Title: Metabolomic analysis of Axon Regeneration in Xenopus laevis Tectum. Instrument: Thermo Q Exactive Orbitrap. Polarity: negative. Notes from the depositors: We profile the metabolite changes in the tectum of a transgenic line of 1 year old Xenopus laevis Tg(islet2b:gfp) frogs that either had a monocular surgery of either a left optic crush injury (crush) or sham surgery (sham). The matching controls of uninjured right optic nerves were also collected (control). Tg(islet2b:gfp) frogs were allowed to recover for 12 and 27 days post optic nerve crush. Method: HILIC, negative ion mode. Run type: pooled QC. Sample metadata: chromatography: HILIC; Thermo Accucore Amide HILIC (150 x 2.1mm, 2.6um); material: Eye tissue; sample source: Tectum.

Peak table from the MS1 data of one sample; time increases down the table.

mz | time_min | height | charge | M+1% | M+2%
91.0255 | 3.69 | 7.0e4 | - | - | -
126.9349 | 3.69 | 6.2e4 | - | - | -
82.9529 | 3.71 | 9.6e5 | - | - | -
500.2789 | 3.71 | 8.7e5 | 1 | 24 | 4
498.2632 | 3.71 | 3.9e5 | - | - | -
878.4992 | 3.71 | 1.8e5 | - | - | -
478.2944 | 3.71 | 1.4e5 | 1 | 27 | -
556.3180 | 3.71 | 1.0e5 | - | - | -
589.3348 | 3.71 | 9.9e4 | - | - | -
462.2996 | 3.71 | 6.8e4 | - | - | -
107.0433 | 3.73 | 5.2e4 | - | - | -
135.0302 | 3.76 | 8.6e5 | - | - | -
136.8908 | 3.76 | 4.9e5 | - | - | -
84.9499 | 3.76 | 2.8e5 | - | - | -
99.9246 | 3.76 | 2.0e5 | - | - | -
189.9310 | 3.78 | 4.0e5 | 1 | 7 | -
480.3100 | 3.78 | 7.8e4 | - | - | -
197.8024 | 3.78 | 7.5e4 | - | - | -
566.3469 | 3.80 | 1.1e6 | - | - | -
612.3314 | 3.80 | 5.8e5 | 1 | 35 | 7
160.8411 | 3.80 | 5.6e5 | - | - | -
91.0048 | 3.80 | 1.3e5 | - | - | -
174.9553 | 3.80 | 1.3e5 | - | - | -
879.5026 | 3.80 | 1.0e5 | - | - | -
528.2867 | 3.80 | 7.7e4 | - | - | -
452.2788 | 3.80 | 6.6e4 | - | - | -
91.0115 | 3.80 | 6.6e4 | - | - | -
526.2945 | 3.80 | 6.1e4 | - | - | -
167.8360 | 3.81 | 7.8e5 | - | - | -
586.3158 | 3.81 | 1.5e5 | 1 | 33 | -
568.3628 | 3.81 | 6.5e4 | 1 | 29 | -
193.8151 | 3.83 | 8.5e5 | - | - | -
190.9279 | 3.83 | 1.0e5 | - | - | -
567.3504 | 3.85 | 3.4e5 | 1 | 20 | -
588.3315 | 3.85 | 2.5e5 | - | - | -
134.8639 | 3.85 | 2.1e5 | - | - | -
156.0559 | 3.85 | 1.8e5 | - | - | -
197.8026 | 3.85 | 1.1e5 | - | - | -
221.0817 | 3.85 | 1.0e5 | - | - | -
195.8055 | 3.85 | 8.6e4 | - | - | -
564.3312 | 3.85 | 8.0e4 | 1 | 38 | -
230.0072 | 3.85 | 5.6e4 | - | - | -
880.5134 | 3.85 | 5.2e4 | 1 | 73 | -
82.9529 | 3.87 | 1.0e6 | - | - | -
540.3312 | 3.87 | 9.1e5 | 1 | 30 | 5
538.3156 | 3.87 | 8.0e5 | 1 | 29 | 4
173.0844 | 3.87 | 7.9e5 | - | - | -
153.8677 | 3.87 | 6.5e5 | - | - | -
189.9310 | 3.87 | 5.9e5 | - | - | -
174.0940 | 3.87 | 4.0e5 | - | - | -
145.9227 | 3.87 | 3.8e5 | - | - | -
84.9499 | 3.87 | 3.5e5 | - | - | -
132.8668 | 3.87 | 3.4e5 | - | - | -
99.9246 | 3.87 | 2.3e5 | - | - | -
158.9778 | 3.87 | 1.9e5 | 1 | 17 | 16
293.1762 | 3.87 | 1.9e5 | - | - | -
135.9700 | 3.87 | 1.0e5 | - | - | -
140.9851 | 3.90 | 4.2e5 | - | - | -
174.9553 | 3.90 | 2.5e5 | - | - | -
150.0412 | 3.90 | 7.7e4 | - | - | -
131.9904 | 3.94 | 6.0e4 | - | - | -
82.9529 | 3.95 | 7.2e5 | - | - | -
159.8443 | 3.95 | 4.2e5 | - | - | -
162.8416 | 3.95 | 1.4e5 | - | - | -
167.8360 | 3.97 | 8.6e5 | - | - | -
189.9310 | 3.97 | 6.1e5 | - | - | -
134.0462 | 3.97 | 2.1e5 | - | - | -
203.9468 | 3.97 | 1.6e5 | - | - | -
132.8992 | 3.97 | 1.4e5 | - | - | -
219.8450 | 3.97 | 5.9e4 | - | - | -
221.8422 | 3.97 | 5.7e4 | - | - | -
82.9706 | 3.99 | 3.1e5 | - | - | -
108.9008 | 3.99 | 9.3e4 | - | - | -
105.0182 | 4.01 | 5.8e5 | - | - | -
137.8908 | 4.01 | 1.2e5 | - | - | -
70.9448 | 4.01 | 6.5e4 | - | - | -
143.1068 | 4.01 | 4.9e4 | - | - | -
164.8387 | 4.02 | 3.5e5 | - | - | -
146.8658 | 4.02 | 1.4e5 | - | - | -
129.9934 | 4.02 | 1.4e5 | - | - | -
108.9008 | 4.02 | 1.4e5 | - | - | -
144.8688 | 4.02 | 1.4e5 | - | - | -
131.9905 | 4.02 | 1.1e5 | - | - | -
103.0137 | 4.02 | 1.1e5 | - | - | -
166.8358 | 4.02 | 1.1e5 | - | - | -
121.0284 | 4.02 | 1.1e5 | - | - | -
303.0504 | 4.02 | 1.0e5 | - | - | -
128.8911 | 4.02 | 9.6e4 | - | - | -
135.0749 | 4.02 | 8.9e4 | - | - | -
130.8882 | 4.02 | 8.6e4 | - | - | -
110.8979 | 4.02 | 7.8e4 | - | - | -
91.9977 | 4.02 | 7.7e4 | - | - | -
216.8535 | 4.02 | 7.5e4 | - | - | -
72.9418 | 4.02 | 6.3e4 | - | - | -
168.8356 | 4.02 | 5.9e4 | - | - | -
168.8314 | 4.02 | 5.0e4 | - | - | -
164.8353 | 4.04 | 3.2e5 | - | - | -
225.0192 | 4.04 | 1.5e5 | 1 | 18 | 95
154.8977 | 4.04 | 6.7e4 | - | - | -
530.3024 | 4.06 | 6.9e4 | - | - | -
186.8635 | 4.06 | 5.3e4 | - | - | -
199.7988 | 4.08 | 4.8e4 | - | - | -
116.9274 | 4.09 | 1.2e6 | - | - | -
155.8648 | 4.09 | 1.1e6 | - | - | -
82.9529 | 4.09 | 8.3e5 | - | - | -
172.0835 | 4.09 | 5.7e5 | - | - | -
172.0840 | 4.09 | 4.1e5 | - | - | -
174.9554 | 4.09 | 2.5e5 | - | - | -
84.9499 | 4.09 | 2.5e5 | - | - | -
142.9280 | 4.09 | 2.0e5 | - | - | -
188.8970 | 4.09 | 1.7e5 | - | - | -
158.9777 | 4.09 | 1.4e5 | - | - | -
273.0046 | 4.09 | 1.0e5 | - | - | -
275.0016 | 4.09 | 9.9e4 | - | - | -
172.0638 | 4.09 | 8.3e4 | - | - | -
322.9863 | 4.09 | 8.1e4 | - | - | -
320.9893 | 4.09 | 8.1e4 | - | - | -
188.9712 | 4.09 | 5.7e4 | - | - | -
106.0399 | 4.11 | 5.2e5 | - | - | -
182.0219 | 4.11 | 1.0e5 | - | - | -
91.0111 | 4.11 | 9.0e4 | - | - | -
90.9938 | 4.11 | 6.9e4 | - | - | -
314.1126 | 4.11 | 5.1e4 | - | - | -
105.0182 | 4.13 | 5.6e5 | - | - | -
184.0740 | 4.13 | 4.5e5 | - | - | -
92.0060 | 4.15 | 1.1e6 | - | - | -
145.9227 | 4.15 | 8.2e5 | - | - | -
132.9225 | 4.15 | 7.0e5 | - | - | -
172.0912 | 4.15 | 5.1e5 | 1 | 18 | -
174.8389 | 4.15 | 4.9e5 | - | - | -
132.8669 | 4.15 | 4.0e5 | - | - | -
174.0940 | 4.15 | 3.9e5 | - | - | -
171.8299 | 4.15 | 3.1e5 | - | - | -
307.9903 | 4.15 | 2.7e5 | - | - | -
194.9054 | 4.15 | 2.1e5 | - | - | -
173.8284 | 4.15 | 2.1e5 | - | - | -
261.8135 | 4.15 | 2.0e5 | - | - | -
156.0559 | 4.15 | 1.9e5 | - | - | -
250.1117 | 4.15 | 1.7e5 | - | - | -
151.8733 | 4.15 | 1.6e5 | - | - | -
172.0935 | 4.15 | 1.5e5 | - | - | -
219.8451 | 4.15 | 1.5e5 | - | - | -
381.1605 | 4.15 | 1.4e5 | 1 | 23 | 31
160.9347 | 4.15 | 1.3e5 | - | - | -
190.8940 | 4.15 | 1.2e5 | - | - | -
309.1017 | 4.15 | 1.2e5 | - | - | -
221.8422 | 4.15 | 1.2e5 | - | - | -
173.9255 | 4.15 | 1.1e5 | - | - | -
100.9323 | 4.15 | 1.1e5 | - | - | -
165.8936 | 4.15 | 1.1e5 | - | - | -
172.1108 | 4.15 | 9.1e4 | - | - | -
158.8459 | 4.15 | 7.5e4 | - | - | -
299.8663 | 4.15 | 7.4e4 | - | - | -
297.8693 | 4.15 | 7.3e4 | - | - | -
139.0010 | 4.15 | 5.8e4 | - | - | -
163.8385 | 4.16 | 6.4e5 | - | - | -
132.8992 | 4.16 | 6.4e5 | - | - | -
116.9198 | 4.16 | 5.9e5 | 1 | 10 | -
179.8917 | 4.16 | 5.8e5 | - | - | -
171.8313 | 4.16 | 5.4e5 | - | - | -
172.8418 | 4.16 | 5.1e5 | - | - | -
99.9246 | 4.16 | 5.1e5 | - | - | -
162.8416 | 4.16 | 3.8e5 | - | - | -
169.8628 | 4.16 | 3.8e5 | - | - | -
164.8387 | 4.16 | 3.6e5 | - | - | -
164.8354 | 4.16 | 3.4e5 | - | - | -
256.8220 | 4.16 | 2.7e5 | 1 | 22 | 86
145.9408 | 4.16 | 2.3e5 | - | - | -
169.8345 | 4.16 | 2.2e5 | - | - | -
117.9180 | 4.16 | 1.8e5 | - | - | -
181.8887 | 4.16 | 1.7e5 | - | - | -
179.9022 | 4.16 | 1.5e5 | - | - | -
165.0004 | 4.16 | 1.5e5 | - | - | -
166.8342 | 4.16 | 1.3e5 | - | - | -
236.0959 | 4.16 | 1.2e5 | - | - | -
222.0801 | 4.16 | 1.1e5 | - | - | -
202.8021 | 4.16 | 1.0e5 | - | - | -
194.8136 | 4.16 | 8.2e4 | - | - | -
309.9874 | 4.16 | 7.3e4 | - | - | -
165.8355 | 4.16 | 6.3e4 | - | - | -
252.1089 | 4.16 | 6.0e4 | - | - | -
209.0614 | 4.16 | 4.9e4 | - | - | -
318.0190 | 4.16 | 4.9e4 | - | - | -
189.9311 | 4.18 | 5.3e5 | - | - | -
82.9707 | 4.18 | 4.2e5 | - | - | -
140.9851 | 4.18 | 2.9e5 | - | - | -
100.9248 | 4.18 | 7.3e4 | - | - | -
172.8295 | 4.18 | 6.9e4 | - | - | -
162.8382 | 4.20 | 1.2e6 | - | - | -
80.9736 | 4.20 | 1.1e6 | - | - | -
82.9529 | 4.20 | 6.5e5 | - | - | -
154.8679 | 4.20 | 3.9e5 | - | - | -
157.8619 | 4.20 | 3.4e5 | - | - | -
197.8037 | 4.20 | 3.1e5 | - | - | -
197.8121 | 4.20 | 3.0e5 | - | - | -
163.8966 | 4.20 | 2.9e5 | - | - | -
253.8269 | 4.20 | 2.8e5 | - | - | -
197.8025 | 4.20 | 2.4e5 | - | - | -
84.9499 | 4.20 | 2.4e5 | - | - | -
195.8159 | 4.20 | 2.2e5 | - | - | -
